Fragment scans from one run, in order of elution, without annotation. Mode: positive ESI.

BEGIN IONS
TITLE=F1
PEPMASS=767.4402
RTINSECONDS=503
685.4356 999
686.4404 454
102.0988 207
687.4398 109
101.0425 21
688.4427 17
103.1036 11
END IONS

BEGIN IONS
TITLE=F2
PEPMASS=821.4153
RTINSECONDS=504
685.4368 999
686.4415 437
687.4427 110
158.1327 58
688.4469 19
END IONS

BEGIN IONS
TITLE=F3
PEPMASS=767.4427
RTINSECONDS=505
685.4374 999
686.4395 464
102.0991 273
687.4427 103
688.4482 26
101.0431 25
103.1031 18
704.4480 11
END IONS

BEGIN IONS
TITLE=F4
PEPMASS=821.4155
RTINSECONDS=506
685.4377 999
686.4420 512
687.4439 118
158.1320 77
688.4520 19
156.9649 13
703.4493 12
160.9963 11
END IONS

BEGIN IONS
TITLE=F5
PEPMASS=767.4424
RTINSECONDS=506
685.4384 999
686.4417 477
102.0995 271
687.4441 114
103.1030 27
703.4466 20
101.0422 18
688.4524 12
104.9655 12
704.4418 11
END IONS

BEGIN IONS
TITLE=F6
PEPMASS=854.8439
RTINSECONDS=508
854.8436 999
840.3307 256
840.5852 256
840.0814 201
687.4468 185
840.8356 158
686.4357 104
685.4349 89
851.3407 72
841.0898 64
699.4788 61
852.5889 53
583.3973 50
851.5886 48
841.3349 44
525.3463 43
590.0613 42
512.6697 42
583.8951 41
851.8370 40
851.0839 39
496.3235 37
END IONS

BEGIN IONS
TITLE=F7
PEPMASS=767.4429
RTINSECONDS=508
685.4370 999
686.4396 414
102.0992 358
687.4448 144
103.1018 33
101.0422 31
765.4307 22
104.9632 19
186.9727 18
172.9612 17
688.4514 13
254.9659 11
END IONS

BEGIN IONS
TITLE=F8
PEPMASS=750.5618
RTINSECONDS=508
685.4373 999
686.4409 358
88.0820 106
687.4478 90
703.4478 13
519.2611 11
104.9638 10
209.9261 10
END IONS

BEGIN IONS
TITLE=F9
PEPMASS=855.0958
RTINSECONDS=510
855.0917 999
840.5787 223
840.3306 173
840.8319 164
840.0770 123
841.0912 86
454.9602 62
851.5868 58
851.8345 53
687.4420 50
512.6685 47
409.2585 44
825.8203 42
685.4346 38
532.0188 37
826.3369 37
841.3376 36
852.0857 35
728.5132 33
786.5512 33
853.5895 32
551.3619 32
END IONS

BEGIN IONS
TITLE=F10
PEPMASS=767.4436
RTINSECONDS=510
685.4372 999
686.4403 613
102.0992 426
687.4442 108
101.0422 69
104.9634 38
765.5216 32
764.5219 29
519.2556 27
554.3777 26
764.7148 26
186.9772 23
254.9681 23
198.9539 21
228.9617 21
103.1044 20
268.9849 19
688.4258 19
765.4364 19
610.0732 19
172.9617 17
END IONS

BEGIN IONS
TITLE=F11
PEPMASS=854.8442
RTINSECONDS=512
854.8453 999
840.3336 235
840.5829 215
840.8364 118
840.0836 107
851.3364 77
851.5833 58
513.0062 47
687.4403 47
841.0945 46
493.6562 45
532.0204 43
757.5211 41
454.9593 37
474.3068 33
571.0472 33
473.9733 33
512.6769 31
686.4437 29
628.7574 29
641.9530 28
841.5460 27
END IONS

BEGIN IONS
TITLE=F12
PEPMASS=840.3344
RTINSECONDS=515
840.3306 999
686.4398 444
687.4431 327
825.8215 253
826.3239 216
826.0715 209
685.4365 107
825.5802 99
836.8293 97
176.9945 88
837.5765 81
670.4484 73
254.9662 70
554.8735 61
228.9688 59
728.4922 59
493.3250 58
493.6577 57
837.0921 57
409.2602 51
837.9742 49
758.0167 48
END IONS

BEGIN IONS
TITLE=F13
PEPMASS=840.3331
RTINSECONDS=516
840.3336 999
686.4412 469
826.0729 318
687.4395 202
825.8212 195
685.4377 120
826.3210 115
837.5685 100
826.5784 93
176.9895 79
570.7135 76
513.0114 75
512.6695 68
532.3542 67
837.0867 59
786.5419 55
176.0451 54
837.3419 54
825.5686 54
836.8335 51
757.5255 50
496.3344 49
END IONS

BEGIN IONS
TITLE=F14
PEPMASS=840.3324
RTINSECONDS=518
840.3325 999
686.4434 387
826.0722 254
825.8168 178
825.5656 164
826.3239 151
687.4418 139
826.5769 98
837.3710 98
685.4526 76
104.9639 75
728.4991 70
837.7856 67
454.9596 66
176.9950 63
551.3659 58
377.2337 57
758.0212 56
474.3202 55
415.9306 54
612.9237 53
240.9561 52
END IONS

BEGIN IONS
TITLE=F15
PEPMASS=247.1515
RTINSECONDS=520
124.0605 999
107.0312 145
148.0632 137
125.0646 86
176.9944 52
END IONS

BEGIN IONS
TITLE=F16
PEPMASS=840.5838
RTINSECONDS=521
840.5875 999
826.0638 356
825.8200 344
687.4399 316
826.3215 242
686.4429 226
825.5607 188
837.5667 146
525.3461 140
836.8259 128
837.0807 122
670.9653 105
172.9590 93
435.2793 91
473.9770 84
584.3914 81
670.4556 81
612.9083 78
808.9410 78
685.4401 75
603.7421 70
176.0446 69
END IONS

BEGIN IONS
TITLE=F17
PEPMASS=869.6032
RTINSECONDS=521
854.8454 999
869.6050 891
855.0951 830
855.3464 693
854.5990 540
866.1057 515
865.8492 479
855.5950 422
866.3514 422
866.6035 356
825.8215 234
826.0720 228
855.8541 149
826.3260 137
840.3382 124
865.6022 116
866.8558 115
825.5696 110
856.0959 105
840.8344 94
840.5850 89
840.0826 84
END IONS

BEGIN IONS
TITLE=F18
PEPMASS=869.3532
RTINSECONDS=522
869.3539 999
855.0941 856
854.8428 737
866.0988 551
855.3478 527
865.8553 478
854.5887 398
866.3558 362
866.6023 356
865.5963 354
826.0716 255
855.5946 228
825.8254 169
826.3245 123
866.8510 110
825.5689 106
855.8449 103
240.9555 79
851.5875 72
840.3209 60
612.9164 58
854.0784 58
END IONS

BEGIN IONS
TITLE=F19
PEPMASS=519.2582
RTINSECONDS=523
519.2585 999
123.0904 150
444.3806 131
517.4688 86
446.3971 53
124.0944 53
517.3598 53
90.9465 36
240.9529 36
134.9784 33
447.3899 32
445.3853 29
517.2671 26
304.9615 25
104.9630 25
176.0418 24
END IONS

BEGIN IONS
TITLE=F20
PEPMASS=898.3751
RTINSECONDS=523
854.8439 999
855.0938 705
898.3732 562
855.3448 555
854.5951 499
855.5943 358
855.8420 251
840.8318 222
883.8568 167
869.3542 154
840.5842 145
172.9576 133
104.9645 117
884.1134 113
883.6136 112
240.9476 104
493.3224 102
841.0861 101
880.3613 101
894.8811 99
884.6114 91
787.5439 90
END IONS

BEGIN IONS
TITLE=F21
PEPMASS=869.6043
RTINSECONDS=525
869.6032 999
855.0942 808
854.8431 756
855.3442 602
866.0996 546
854.5928 534
865.8519 427
866.3495 389
855.5959 350
825.8232 222
866.5952 182
826.0669 174
866.8524 136
855.8389 130
840.5862 122
825.5735 114
826.5764 105
513.0051 90
851.5894 80
826.3232 71
865.5947 71
435.2797 68
END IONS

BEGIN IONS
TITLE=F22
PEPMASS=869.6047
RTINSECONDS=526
869.6042 999
854.8450 875
855.0911 823
855.3430 782
866.3492 660
854.5923 556
865.8513 521
866.0989 479
855.5910 337
866.5956 327
825.8196 288
826.0700 181
855.8441 174
826.3273 124
856.0950 103
851.3339 96
240.9515 94
435.2770 92
840.5801 91
866.8542 84
493.3239 80
396.9182 70
END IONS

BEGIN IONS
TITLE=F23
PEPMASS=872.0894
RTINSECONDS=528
869.6059 999
869.3527 954
855.0982 867
869.8577 766
854.8451 690
855.3423 648
854.5930 619
869.1035 585
855.5911 448
870.1064 355
870.3629 190
825.8189 178
826.0658 168
855.8448 165
840.3272 141
826.3158 124
840.5789 112
856.1033 98
868.5909 89
825.5638 85
840.8257 76
841.0895 75
END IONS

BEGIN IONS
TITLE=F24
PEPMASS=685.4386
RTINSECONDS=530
685.4374 999
END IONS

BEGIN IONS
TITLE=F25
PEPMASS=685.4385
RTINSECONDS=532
685.4373 999
END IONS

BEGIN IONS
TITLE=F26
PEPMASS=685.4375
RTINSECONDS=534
685.4363 999
END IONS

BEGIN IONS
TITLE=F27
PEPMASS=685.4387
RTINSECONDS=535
685.4382 999
END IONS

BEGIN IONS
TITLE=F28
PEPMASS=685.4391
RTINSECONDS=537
685.4383 999
END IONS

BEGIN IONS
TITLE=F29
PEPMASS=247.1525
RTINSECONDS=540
124.0609 999
148.0635 276
107.0312 101
125.0625 77
165.0912 46
108.0390 43
END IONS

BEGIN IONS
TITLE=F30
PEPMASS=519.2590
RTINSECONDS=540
519.2583 999
123.0905 138
517.4662 92
444.3798 89
104.9640 60
517.3690 56
445.3825 52
175.0130 35
176.9937 33
447.3994 32
132.9607 28
446.3991 28
172.9586 25
176.0473 23
181.0641 23
301.1638 22
517.2582 22
186.9808 21
END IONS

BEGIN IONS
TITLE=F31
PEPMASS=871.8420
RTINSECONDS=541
854.8427 999
869.6064 997
855.0945 957
869.3549 902
855.3458 871
869.8568 778
854.5950 586
869.1015 495
855.5945 417
870.1096 413
855.8472 162
840.8382 119
826.3261 104
840.3412 104
826.0709 103
840.5799 100
825.8200 98
840.0779 73
825.5778 60
868.6166 56
868.8422 54
532.3433 52
END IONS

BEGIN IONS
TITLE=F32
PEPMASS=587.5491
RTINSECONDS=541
587.5484 999
519.2596 527
520.2611 139
585.5345 79
104.9640 50
186.9759 46
176.0475 42
175.0143 36
172.9589 32
64.9430 29
584.5118 27
162.9735 26
184.8737 26
585.3915 25
210.0308 21
521.2635 21
371.1570 19
END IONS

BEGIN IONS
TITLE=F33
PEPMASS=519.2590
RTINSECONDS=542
519.2584 999
123.0903 124
444.3783 81
446.3919 71
517.4700 60
104.9643 54
90.9474 37
517.3792 25
378.3349 24
445.3863 21
172.9597 21
158.9440 20
176.0477 17
517.3332 17
END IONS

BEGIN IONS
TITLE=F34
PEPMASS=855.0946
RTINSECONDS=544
855.0947 999
840.3361 183
840.5843 159
840.8342 116
840.0901 85
473.9719 55
852.1036 55
851.5814 50
841.0859 46
493.3245 43
729.0005 38
512.6729 38
841.3389 38
851.8309 35
454.9618 34
853.5941 33
513.0086 33
670.4630 29
157.1004 28
474.3040 27
254.9661 27
240.9543 26
END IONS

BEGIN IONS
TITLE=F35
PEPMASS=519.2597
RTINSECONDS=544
519.2590 999
123.0918 119
444.3758 86
517.4651 72
186.9743 53
104.9640 39
446.3932 38
176.0492 35
132.9632 31
172.9607 28
447.3935 26
437.2161 19
175.0111 19
517.3743 19
END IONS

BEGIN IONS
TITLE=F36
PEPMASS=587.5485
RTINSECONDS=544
587.5475 999
519.2576 664
520.2642 214
585.5333 178
104.9643 80
186.9762 67
172.9595 49
521.2628 41
176.0422 35
176.9918 32
240.9502 31
90.9458 29
584.5146 27
166.9874 26
190.9497 23
254.9672 23
295.1426 23
584.8194 22
385.1693 22
191.0185 20
END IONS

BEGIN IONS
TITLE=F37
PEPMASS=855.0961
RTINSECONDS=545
855.0933 999
840.5784 161
840.3405 160
840.0861 102
840.8239 66
853.5764 65
841.0878 62
851.3439 62
851.6019 58
532.0172 44
551.3643 44
473.9789 43
493.3251 40
641.9395 36
525.3500 35
787.0385 35
612.4148 34
409.2582 33
590.0582 31
851.8412 31
254.9705 28
512.6728 28
END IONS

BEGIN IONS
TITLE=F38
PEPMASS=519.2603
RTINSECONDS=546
519.2598 999
123.0922 107
517.4684 40
446.3918 37
90.9475 35
172.9602 29
444.3739 23
186.9783 19
447.3951 19
175.0122 18
176.0448 18
104.9635 17
517.2551 17
124.0941 17
132.9650 17
378.3252 16
517.3680 16
END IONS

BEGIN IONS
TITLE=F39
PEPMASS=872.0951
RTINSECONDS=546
855.0938 999
854.8429 955
869.6052 903
869.3576 799
855.3463 598
869.8568 567
869.1013 439
870.1110 414
854.5966 401
855.5970 276
870.3538 236
840.3369 157
840.5801 152
826.0790 138
826.3234 102
825.8298 100
855.8467 92
840.0838 78
851.3381 72
825.5714 54
519.2546 53
175.0162 49
END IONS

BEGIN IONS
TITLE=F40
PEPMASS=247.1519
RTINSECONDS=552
124.0612 999
148.0643 204
165.0909 106
107.0324 89
125.0639 73
83.0288 40
189.0943 22
65.9990 19
120.0529 18
154.0485 16
END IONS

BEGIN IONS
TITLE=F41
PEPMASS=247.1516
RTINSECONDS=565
124.0612 999
148.0637 353
165.0906 102
107.0323 97
83.0300 78
125.0639 51
120.0537 46
98.0303 41
154.0539 39
END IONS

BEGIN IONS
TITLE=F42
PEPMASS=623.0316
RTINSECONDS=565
540.0033 999
623.0311 784
477.9845 362
558.0153 332
475.9899 257
393.9629 228
413.9690 180
455.9818 171
415.9650 129
331.9443 126
289.9319 94
351.9511 91
541.0042 91
269.9225 66
457.9794 52
290.9138 48
395.9594 43
333.9398 42
353.9431 42
291.9255 41
228.9687 39
373.9552 39
END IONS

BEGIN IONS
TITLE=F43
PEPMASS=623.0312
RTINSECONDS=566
540.0037 999
623.0308 683
477.9837 372
558.0153 348
393.9643 211
455.9832 208
475.9876 199
415.9670 162
413.9720 154
331.9438 107
289.9316 101
351.9516 96
541.0071 90
457.9778 64
269.9247 56
373.9576 52
395.9600 50
329.9482 49
290.9142 46
291.9283 45
353.9442 45
287.9370 42
END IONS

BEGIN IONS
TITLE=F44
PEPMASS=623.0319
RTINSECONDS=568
540.0034 999
623.0310 681
477.9851 397
558.0146 305
393.9631 252
475.9887 205
455.9829 192
415.9674 155
413.9703 145
331.9442 138
541.0059 89
351.9507 77
289.9308 75
457.9780 68
269.9247 55
373.9565 50
287.9343 50
290.9154 47
329.9483 43
395.9592 41
291.9295 40
352.9370 36
END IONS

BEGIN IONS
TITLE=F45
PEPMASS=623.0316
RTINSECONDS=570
540.0043 999
623.0308 770
477.9856 373
558.0133 340
393.9633 264
475.9897 226
455.9826 218
415.9671 154
331.9430 139
413.9705 138
541.0052 96
351.9511 93
289.9308 73
395.9574 59
457.9757 55
353.9472 54
333.9390 52
287.9352 47
269.9224 47
290.9166 45
373.9558 45
329.9468 44
END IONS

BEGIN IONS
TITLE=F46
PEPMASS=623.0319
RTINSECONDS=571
540.0036 999
623.0320 728
477.9854 361
558.0149 320
475.9894 229
393.9633 214
455.9828 208
415.9662 137
331.9433 136
413.9704 134
541.0062 97
351.9519 86
289.9309 78
457.9773 70
353.9478 54
329.9481 50
373.9582 49
290.9156 45
287.9356 43
269.9250 41
395.9594 38
559.0179 37
END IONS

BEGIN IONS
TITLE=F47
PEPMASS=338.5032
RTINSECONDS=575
110.0437 999
292.9731 754
274.9611 426
256.9489 330
147.0888 299
244.1496 299
129.0766 232
84.0501 206
98.9460 201
70.0314 184
130.0611 182
116.9581 171
120.0544 149
217.1166 142
134.9697 112
266.1486 92
184.0872 87
226.1389 84
294.9277 82
240.1161 75
188.8956 71
249.1244 64
END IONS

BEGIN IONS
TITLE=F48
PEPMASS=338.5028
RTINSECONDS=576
110.0436 999
292.9729 653
244.1503 487
256.9499 417
129.0772 375
147.0884 333
84.0505 331
274.9617 320
70.0315 316
98.9460 287
120.0538 255
116.9600 180
217.1169 172
130.0611 169
248.1364 128
266.1470 122
331.1103 122
252.9563 117
240.1148 111
176.9135 108
134.9732 100
216.9322 89
END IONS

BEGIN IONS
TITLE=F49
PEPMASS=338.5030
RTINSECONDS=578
110.0432 999
292.9725 581
244.1504 467
147.0886 291
274.9614 291
98.9457 286
256.9498 271
129.0762 253
70.0315 233
84.0497 189
217.1151 151
120.0544 135
116.9589 133
111.0455 131
226.1121 108
248.1375 96
266.1494 88
130.0633 83
331.1123 78
240.1108 75
294.9281 74
271.0579 70
END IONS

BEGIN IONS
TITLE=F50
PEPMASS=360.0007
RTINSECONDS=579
292.9748 999
274.9613 497
256.9499 302
98.9468 269
110.0431 250
252.9566 124
129.0760 121
234.9440 118
216.9326 87
120.0532 75
317.0516 67
116.9588 67
310.9863 59
293.9779 57
296.9648 53
231.1039 46
217.1167 46
278.9564 45
86.0645 45
260.9418 45
176.9134 44
270.9676 43
END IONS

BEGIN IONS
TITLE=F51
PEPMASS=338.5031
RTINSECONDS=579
110.0437 999
292.9723 592
244.1494 468
274.9614 344
147.0892 324
98.9460 315
129.0769 301
70.0317 290
120.0536 225
256.9489 213
84.0495 210
116.9585 167
130.0613 164
217.1155 163
248.1335 141
226.1384 120
266.1470 114
331.1090 113
155.0694 92
240.1212 89
231.1082 84
136.0541 83
END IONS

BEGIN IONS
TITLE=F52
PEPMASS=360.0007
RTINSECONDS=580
292.9732 999
274.9613 639
256.9501 572
110.0447 248
252.9547 203
129.0777 154
84.0497 130
234.9445 125
317.0478 121
98.9459 112
319.0421 111
116.9591 98
70.0315 79
293.9747 78
150.9167 77
120.0537 75
310.9893 74
220.9270 70
216.9335 67
228.1269 57
270.9623 57
275.9707 54
END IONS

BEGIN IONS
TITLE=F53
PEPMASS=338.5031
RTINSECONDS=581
110.0438 999
292.9746 470
244.1499 383
98.9461 326
70.0319 317
274.9603 275
129.0771 272
84.0504 247
147.0891 219
256.9496 203
217.1155 178
120.0546 174
130.0606 170
266.1459 150
226.1377 134
331.1057 124
116.9596 96
252.9564 89
313.1747 89
111.0467 89
155.0692 88
203.1022 87
END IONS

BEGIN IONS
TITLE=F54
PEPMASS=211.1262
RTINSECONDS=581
110.0432 999
70.0316 544
154.0502 447
211.1255 408
138.1034 400
98.0313 297
183.1291 219
83.0287 207
132.9333 195
93.0148 190
86.0650 182
95.0316 140
114.0632 133
98.9460 124
150.9448 99
166.1022 86
156.0558 77
82.0208 76
131.9030 72
153.0446 70
162.0802 68
152.0466 64
END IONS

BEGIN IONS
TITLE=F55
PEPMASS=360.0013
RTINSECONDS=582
292.9728 999
274.9614 759
256.9511 500
110.0437 337
129.0766 283
252.9556 212
98.9468 207
70.0321 181
317.0431 101
130.9768 100
310.9850 96
120.0531 92
234.9447 92
148.9901 86
116.9584 81
86.0642 80
202.9165 70
136.0509 69
130.0789 65
216.9381 65
84.0495 64
231.1075 62
END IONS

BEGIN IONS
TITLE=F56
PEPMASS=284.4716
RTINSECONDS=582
110.0432 999
156.0543 619
211.1003 567
235.1030 526
70.0317 220
228.1283 159
217.0905 122
98.9453 112
166.0400 111
207.1055 107
83.0282 103
212.1076 101
115.0592 100
185.0830 100
253.1135 97
162.0793 90
169.0776 89
129.0742 79
157.0566 78
278.9584 78
208.9489 77
172.9231 75
END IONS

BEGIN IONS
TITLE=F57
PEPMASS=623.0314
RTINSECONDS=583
540.0040 999
623.0319 809
477.9850 372
558.0143 306
475.9891 227
393.9636 225
455.9832 199
413.9707 154
415.9669 143
331.9448 111
541.0074 97
351.9503 95
289.9312 81
457.9796 60
353.9488 57
269.9227 45
290.9155 44
287.9356 43
125.9660 43
329.9480 41
395.9600 40
349.9552 39
END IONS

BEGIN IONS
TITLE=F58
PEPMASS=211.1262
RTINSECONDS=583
110.0434 999
154.0510 482
70.0318 417
98.0309 353
138.1037 324
211.1274 317
93.0154 290
83.0290 222
114.0631 193
156.0539 193
183.1306 169
132.9332 144
90.8742 140
150.9465 136
153.0431 118
86.0651 102
125.0441 86
82.0208 73
120.0278 70
194.0942 67
155.1343 63
72.0114 62
END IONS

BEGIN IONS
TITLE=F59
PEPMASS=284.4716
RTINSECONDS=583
110.0436 999
156.0536 418
211.1006 409
235.1049 226
207.1067 125
169.0804 106
162.0791 99
70.0318 88
228.1304 87
166.0386 85
253.1155 85
112.0600 82
95.0305 79
212.1033 77
231.1081 70
84.0488 68
185.0833 68
152.0503 59
98.9466 55
138.0414 48
217.0905 46
111.0476 43
END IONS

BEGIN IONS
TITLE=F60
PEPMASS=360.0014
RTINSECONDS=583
292.9733 999
274.9600 737
110.0435 314
129.0762 301
256.9487 286
98.9466 162
252.9542 140
84.0490 138
317.0449 135
116.9593 126
70.0303 119
216.9279 117
148.9902 109
84.0128 90
319.0461 82
167.0682 73
217.0894 73
156.0547 70
278.9560 70
120.0539 69
155.0608 69
260.9424 65
END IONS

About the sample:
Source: Paenibacillus
Mass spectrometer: impact HD
Study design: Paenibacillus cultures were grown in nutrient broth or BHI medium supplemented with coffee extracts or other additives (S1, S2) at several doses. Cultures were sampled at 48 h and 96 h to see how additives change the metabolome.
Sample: time: 48 h; material: bacterial culture extract; medium: Nutrient Broth
Dataset: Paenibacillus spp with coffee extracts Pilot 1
